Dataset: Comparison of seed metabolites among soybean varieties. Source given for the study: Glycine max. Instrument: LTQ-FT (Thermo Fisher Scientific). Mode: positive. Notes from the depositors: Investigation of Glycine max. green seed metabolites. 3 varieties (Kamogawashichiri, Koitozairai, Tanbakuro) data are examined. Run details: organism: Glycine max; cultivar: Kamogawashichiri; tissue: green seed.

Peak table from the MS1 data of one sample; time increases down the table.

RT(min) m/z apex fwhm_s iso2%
29.43 469.354 2.5e3 11 -
29.43 380.027 9.9e2 18 -
29.47 1139.654 6.4e3 21 30
29.47 1132.740 2.6e3 13 -
29.47 551.352 1.8e3 16 -
29.47 611.291 1.6e3 16 -
29.47 496.340 1.5e3 45 -
29.47 1125.686 1.1e3 13 -
29.47 1102.578 1.1e3 114 -
29.52 810.440 2.7e3 32 -
29.52 810.395 1.7e3 141 -
29.52 249.206 1.5e3 21 -
29.56 376.019 2.4e3 35 -
29.56 524.363 1.8e3 40 -
29.65 266.233 2.8e3 26 -
29.65 937.479 2.5e3 16 -
29.65 623.789 2.0e3 14 -
29.65 1101.577 1.8e3 26 -
29.65 1254.718 1.7e3 11 -
29.65 811.329 1.4e3 13 -
29.65 1102.535 1.3e3 53 -
29.65 1118.598 1.1e3 77 -
29.65 811.355 8.1e2 53 -
29.69 1248.602 6.7e3 11 -
29.69 1245.383 6.3e3 11 -
29.69 1057.559 5.7e3 11 -
29.69 1247.655 3.9e3 21 -
29.69 622.771 3.3e3 8 -
29.69 783.412 3.1e3 11 -
29.69 623.327 3.1e3 13 -
29.69 623.315 3.0e3 13 -
29.69 391.284 2.1e3 109 -
29.69 377.041 1.8e3 53 -
29.69 331.102 1.8e3 16 -
29.69 622.800 1.6e3 11 -
29.69 1246.353 1.5e3 16 -
29.69 1101.824 9.7e2 42 -
29.69 236.180 9.4e2 37 -
29.74 378.016 2.8e3 34 -
29.74 308.001 1.1e3 26 -
29.74 1118.553 9.9e2 45 -
29.74 610.213 8.2e2 37 -
29.74 607.263 7.7e2 34 -
29.78 551.854 1.7e3 37 -
29.78 714.483 7.7e2 29 -
29.83 959.555 6.6e3 11 -
29.83 236.184 3.3e3 101 -
29.87 941.512 5.5e3 10 -
29.91 304.641 1.4e3 101 -
29.91 249.206 1.4e3 23 -
29.96 1029.528 5.0e3 11 -
29.96 1032.576 4.2e3 13 -
29.96 1015.549 3.6e3 11 -
29.96 883.505 2.6e3 11 -
29.96 1119.693 2.5e3 47 -
29.96 1085.555 2.4e3 13 -
30.00 1140.657 4.7e3 26 -
30.00 1123.678 4.2e3 45 -
30.00 540.947 3.4e3 26 -
30.00 810.873 2.4e3 151 -
30.00 1123.704 2.3e3 24 -
30.00 610.259 1.4e3 50 -
30.09 378.016 2.2e3 21 -
30.09 1118.775 2.2e3 53 -
30.13 1073.597 3.1e3 10 -
30.13 1073.478 3.0e3 10 -
30.13 551.853 1.7e3 21 -
30.13 716.560 9.1e2 31 -
30.13 378.050 8.9e2 106 -
30.18 522.771 5.0e3 11 -
30.18 925.516 2.3e3 8 -
30.18 376.019 2.2e3 37 -
30.18 522.736 2.0e3 11 -
30.18 522.782 1.7e3 13 -
30.18 1494.560 1.6e3 18 -
30.18 266.234 1.5e3 62 -
30.18 1119.645 1.2e3 50 -
30.18 811.443 1.2e3 93 -
30.18 524.363 1.1e3 30 -
30.18 943.351 1.0e3 21 -
30.18 610.234 8.5e2 84 -
30.21 943.502 2.1e3 16 -
30.21 382.029 1.3e3 26 -
30.21 376.053 8.4e2 29 -
30.27 763.464 3.4e3 11 -
30.27 896.510 2.6e3 8 -
30.27 1031.543 1.8e3 19 -
30.27 189.015 9.1e2 24 -
30.31 617.405 6.0e3 11 -
30.31 913.460 1.7e3 15 -
30.31 1103.615 8.2e2 25 -
30.36 1315.636 5.2e3 11 -
30.36 378.025 3.3e3 1376 -
30.36 929.512 2.6e3 15 -
30.36 1101.643 1.3e3 15 -
30.40 378.009 8.7e2 25 -
30.48 944.619 3.3e3 16 -
30.48 314.510 3.0e3 9 -
30.48 378.021 2.4e3 238 -
30.48 378.015 2.0e3 12 -
30.48 943.789 1.4e3 11 -
30.48 224.186 1.1e3 50 -
30.48 810.482 9.0e2 48 -
30.52 943.387 6.2e3 13 19
30.52 471.728 3.9e3 11 -
30.52 511.754 2.3e3 11 -
30.52 943.277 2.3e3 11 -
30.52 943.306 2.1e3 11 -
30.52 943.253 2.0e3 11 -
30.52 607.265 1.3e3 32 -
30.52 943.226 1.2e3 11 -
30.52 943.827 9.0e2 14 -
30.55 471.780 4.0e3 11 -
30.55 1120.729 3.6e3 161 -
30.55 314.511 3.5e3 9 -
30.55 471.773 3.3e3 11 -
30.55 471.736 3.1e3 11 -
30.55 314.500 2.8e3 9 -
30.55 314.496 2.7e3 11 -
30.55 471.743 2.7e3 16 -
30.55 471.721 2.4e3 13 -
30.55 471.716 1.9e3 11 -
30.55 471.788 1.5e3 11 -
30.55 314.515 1.4e3 13 -
30.55 943.808 1.2e3 11 -
30.55 198.185 8.6e2 24 -
30.59 376.019 2.4e3 16 -
30.59 471.796 1.4e3 14 -
30.59 943.767 1.1e3 9 -
30.63 378.016 2.2e3 23 -
30.63 810.828 1.5e3 96 -
30.63 188.017 1.1e3 188 -
30.67 551.352 2.2e3 51 -
30.67 1123.593 8.0e2 51 -
30.71 811.394 8.1e2 17 -
30.75 117.589 8.9e2 72 -
30.75 1123.774 8.1e2 24 -
30.80 470.358 1.4e3 16 -
30.80 778.538 1.3e3 64 -
30.80 376.053 1.1e3 46 -
30.80 1139.702 1.1e3 48 -
30.80 1124.786 9.5e2 16 -
30.84 1118.690 3.7e3 160 -
30.84 1118.814 2.4e3 39 38
30.84 1119.782 1.6e3 45 -
30.89 609.255 4.0e3 143 -
30.89 1132.742 2.8e3 24 -
30.89 1124.710 1.4e3 32 -
30.89 377.044 1.4e3 48 -
30.89 609.242 1.2e3 130 -
30.89 1103.751 1.1e3 23 -
30.89 610.300 1.0e3 19 -
30.89 811.465 1.0e3 40 -
30.89 1123.507 9.9e2 40 -
30.89 810.850 9.7e2 53 -
30.89 224.186 8.2e2 30 -
30.93 376.019 2.2e3 32 -
30.93 810.461 2.0e3 40 -
30.93 1125.685 1.3e3 32 -
30.93 266.233 1.2e3 16 -
30.93 610.311 8.5e2 32 -
30.97 1045.486 2.1e3 13 -
30.97 1118.549 7.7e2 29 -
30.97 379.029 7.6e2 72 -
31.02 1133.744 2.2e3 51 -
31.02 1045.636 1.5e3 21 -
31.06 1101.746 2.2e3 80 -
31.06 714.588 1.2e3 77 -
31.11 1043.542 5.6e3 14 -
31.11 469.354 3.5e3 60 -
31.11 709.481 1.8e3 51 -
31.11 611.286 1.5e3 51 -
31.11 810.895 1.4e3 148 -
31.16 1015.477 4.7e3 11 -
31.16 1032.575 3.2e3 11 -
31.16 1131.560 2.7e3 11 -
31.16 541.281 1.5e3 51 -
31.16 626.279 1.3e3 51 -
31.16 1101.822 9.4e2 32 -
31.20 378.016 2.1e3 24 -
31.20 811.374 1.2e3 52 -
31.20 1118.863 9.5e2 24 -
31.25 1047.557 2.3e3 14 -
31.25 1146.757 1.3e3 48 -
31.29 1029.568 3.5e3 14 -
31.29 551.853 1.5e3 46 -
31.29 714.483 1.4e3 72 -
31.29 1134.746 1.2e3 11 -
31.29 608.273 1.0e3 22 -
31.29 714.605 8.6e2 40 -
31.34 1085.555 5.5e3 13 -
31.34 975.171 2.1e3 16 -
31.34 559.353 1.0e3 48 -
31.34 405.448 8.6e2 13 -
31.38 540.612 3.1e3 53 -
31.38 716.559 2.1e3 75 -
31.38 745.502 1.8e3 57 -
31.43 927.496 5.8e3 10 -
31.43 810.371 2.7e3 163 -
31.43 810.392 1.7e3 28 -
31.43 1139.740 1.2e3 51 -
31.47 235.186 1.1e3 13 -
31.51 930.542 3.8e3 12 -
31.51 635.417 3.0e3 9 -
31.51 235.177 2.2e3 107 -
31.55 913.574 6.8e3 12 -
31.55 913.551 6.6e3 14 -
31.55 134.539 3.4e3 13 -
31.55 378.016 2.2e3 15 -
31.55 913.604 2.1e3 12 -
31.58 899.534 2.3e3 11 -
31.58 134.540 2.3e3 20 -
31.58 269.062 1.9e3 11 -
31.58 646.081 1.9e3 18 -
31.58 1104.707 1.7e3 63 -
31.58 269.095 1.6e3 11 -
31.62 644.111 5.6e3 18 -
31.62 1123.702 3.9e3 15 -
31.62 269.091 3.4e3 11 -
31.62 877.386 3.3e3 17 -
31.62 503.255 2.7e3 15 -
31.62 537.184 2.4e3 11 -
31.62 893.351 1.8e3 19 -
31.66 134.540 3.6e3 11 -
31.66 268.575 3.3e3 9 -
31.66 646.124 3.2e3 15 -
31.66 877.333 2.2e3 18 -
31.66 134.537 1.8e3 15 -
31.66 715.575 1.6e3 43 -
31.66 1139.569 1.5e3 22 -
31.66 1139.613 1.0e3 73 -
31.69 877.303 2.1e3 17 -
31.69 877.409 2.1e3 17 -
31.69 134.538 1.9e3 18 -
31.69 877.278 1.4e3 15 -
31.69 1139.701 1.2e3 13 -
31.73 316.285 5.7e3 15 -
31.73 584.336 2.4e3 8 -
31.73 316.288 2.2e3 13 -
31.73 376.048 2.1e3 82 -
31.73 645.118 2.1e3 13 -
31.73 1123.735 1.0e3 43 -
31.76 376.019 2.1e3 18 -
31.76 714.572 1.5e3 33 -
31.76 1119.815 1.4e3 20 -
31.76 715.522 1.3e3 107 -
31.80 469.354 2.8e3 16 -
31.80 714.588 1.5e3 80 -
31.84 975.421 2.3e3 12 -
31.84 811.442 1.4e3 16 -
31.84 376.054 1.0e3 59 -
31.92 1061.558 3.3e3 11 -
31.92 542.804 1.7e3 20 -
31.92 377.040 1.6e3 16 -
31.92 810.326 1.2e3 39 -
31.95 378.029 1.9e3 80 -
31.95 542.788 1.9e3 23 -
31.95 198.185 1.2e3 23 -
31.95 380.023 1.1e3 47 -
31.95 1085.154 1.0e3 15 -
31.95 1102.640 9.8e2 13 -
31.95 611.287 9.1e2 25 -
31.99 542.730 3.6e3 13 -
31.99 378.039 3.4e3 11 -
31.99 542.721 2.1e3 8 -
31.99 1085.187 1.8e3 11 -
31.99 378.045 1.7e3 76 -
31.99 1086.751 1.5e3 9 -
31.99 1085.219 1.5e3 15 -
31.99 1086.723 1.4e3 23 -
31.99 361.857 1.3e3 13 -
31.99 362.170 1.1e3 9 -
31.99 378.051 1.0e3 9 -
32.03 542.741 2.8e3 13 -
32.03 542.799 2.2e3 18 -
32.03 1087.687 1.6e3 20 -
32.03 542.820 1.5e3 11 -
32.03 361.861 1.3e3 11 -
32.03 1085.912 1.1e3 15 -
32.03 398.735 9.4e2 8 -
32.03 361.845 8.2e2 8 -
32.03 361.848 8.2e2 13 -
32.06 797.425 5.7e3 13 -
32.06 797.405 2.4e3 8 -
32.06 797.382 2.3e3 13 -
32.06 398.730 1.8e3 8 -
32.06 542.749 1.5e3 15 -
32.06 362.187 1.4e3 13 -
32.06 380.042 1.2e3 36 -
32.09 1102.580 1.3e3 36 -
32.09 1085.872 8.8e2 15 -
32.09 610.247 8.3e2 15 -
32.13 1155.559 4.9e3 12 -
32.13 1085.675 4.8e3 20 -
32.13 1118.773 2.4e3 72 -
32.13 382.030 1.3e3 31 -
32.13 1086.760 1.1e3 15 -
32.13 543.302 1.1e3 18 -
32.17 975.169 3.2e3 28 -
32.17 376.049 1.5e3 31 -
32.17 810.394 1.4e3 54 -
32.17 810.962 1.1e3 56 -
32.17 811.375 8.6e2 17 -
32.21 974.917 2.8e3 12 -
32.21 485.287 2.5e3 29 -
32.21 1133.579 2.3e3 12 -
32.21 609.307 2.2e3 39 -
32.21 1132.741 2.2e3 18 -
32.21 1119.692 2.1e3 27 -
32.21 810.350 1.5e3 12 -
32.21 485.293 1.1e3 27 -
32.26 1139.654 5.3e3 21 39
32.26 1123.678 3.9e3 23 -
32.26 469.354 2.9e3 26 -
32.26 745.502 2.9e3 23 -
32.26 378.016 2.3e3 57 -
32.26 709.481 2.1e3 16 -
32.26 714.483 1.8e3 40 -
32.26 609.267 1.8e3 47 -
32.26 975.669 1.5e3 14 -
32.26 502.314 1.4e3 16 -
32.26 609.228 1.3e3 39 -
32.26 1123.729 1.1e3 15 -
32.26 380.023 9.9e2 16 -
32.26 378.051 9.6e2 33 -
32.30 522.355 2.6e3 34 -
32.30 1076.560 2.4e3 16 -
32.30 1102.785 1.5e3 77 -
32.30 1101.823 1.0e3 26 -
32.30 522.361 9.6e2 23 -
32.35 869.490 5.8e3 11 -
32.35 1118.687 3.9e3 24 -
32.35 714.519 2.9e3 28 -
32.35 235.183 2.4e3 50 -
32.35 304.640 1.2e3 50 -
32.40 1118.641 2.5e3 29 -
32.40 304.634 1.6e3 31 -
32.40 1139.615 1.4e3 14 -
32.44 1056.576 6.1e3 20 -
32.44 540.612 2.0e3 26 -
32.44 761.409 1.7e3 19 -
32.44 761.490 1.6e3 17 -
32.44 376.010 8.8e2 31 -
32.49 1040.109 6.5e3 11 -
32.49 1040.445 5.7e3 14 -
32.49 967.021 5.4e3 11 -
32.49 974.030 4.4e3 11 -
32.49 889.494 3.9e3 16 -
32.49 1040.635 2.9e3 14 -
32.49 1040.171 2.7e3 11 -
32.49 380.039 1.8e3 81 -
32.49 1040.348 1.4e3 14 -
32.49 761.371 1.1e3 11 -
32.49 894.527 7.8e2 14 -
32.54 1039.500 6.1e3 17 -
32.54 1039.617 5.6e3 14 -
32.54 900.498 4.4e3 14 -
32.54 519.757 3.8e3 14 -
32.54 907.480 2.8e3 19 -
32.54 761.471 2.5e3 19 -
32.54 567.405 2.3e3 16 -
32.54 967.525 2.2e3 11 -
32.54 1039.372 2.1e3 17 -
32.54 778.539 1.9e3 54 -
32.54 907.452 1.7e3 16 -
32.54 1101.642 1.4e3 32 -
32.54 1040.206 1.3e3 16 -
32.58 731.474 2.4e3 14 -
32.58 1041.483 1.6e3 11 -
32.58 907.561 1.4e3 17 -
32.63 1056.058 4.0e3 10 -
32.63 1055.618 1.9e3 12 -
32.63 535.246 1.9e3 29 -
32.67 1117.578 4.0e3 12 -
32.67 379.038 3.7e3 242 -
32.67 1102.622 2.1e3 25 -
32.71 1071.454 5.4e3 24 -
32.71 1071.614 4.1e3 11 -
32.71 535.282 3.6e3 20 -
32.71 534.801 3.5e3 19 -
32.71 1069.244 2.4e3 24 -
32.71 356.501 1.7e3 24 -
32.71 535.222 1.7e3 20 -
32.71 1069.862 1.1e3 13 -
32.74 1070.694 5.4e3 19 -
32.74 1070.726 3.3e3 22 -
32.74 535.237 2.3e3 24 -
32.74 356.504 1.7e3 22 -
32.74 535.775 1.5e3 19 -
32.74 1070.181 1.3e3 22 -
32.74 923.383 1.1e3 20 -
32.74 1073.538 7.9e2 15 -
32.78 923.443 4.3e3 17 -
32.78 356.521 2.5e3 17 -
32.78 461.750 1.9e3 15 -
32.78 461.744 1.7e3 15 -
32.78 461.736 1.7e3 13 -
32.81 1215.614 2.5e3 20 -
32.81 356.494 1.3e3 24 -
32.81 1071.762 1.2e3 17 -
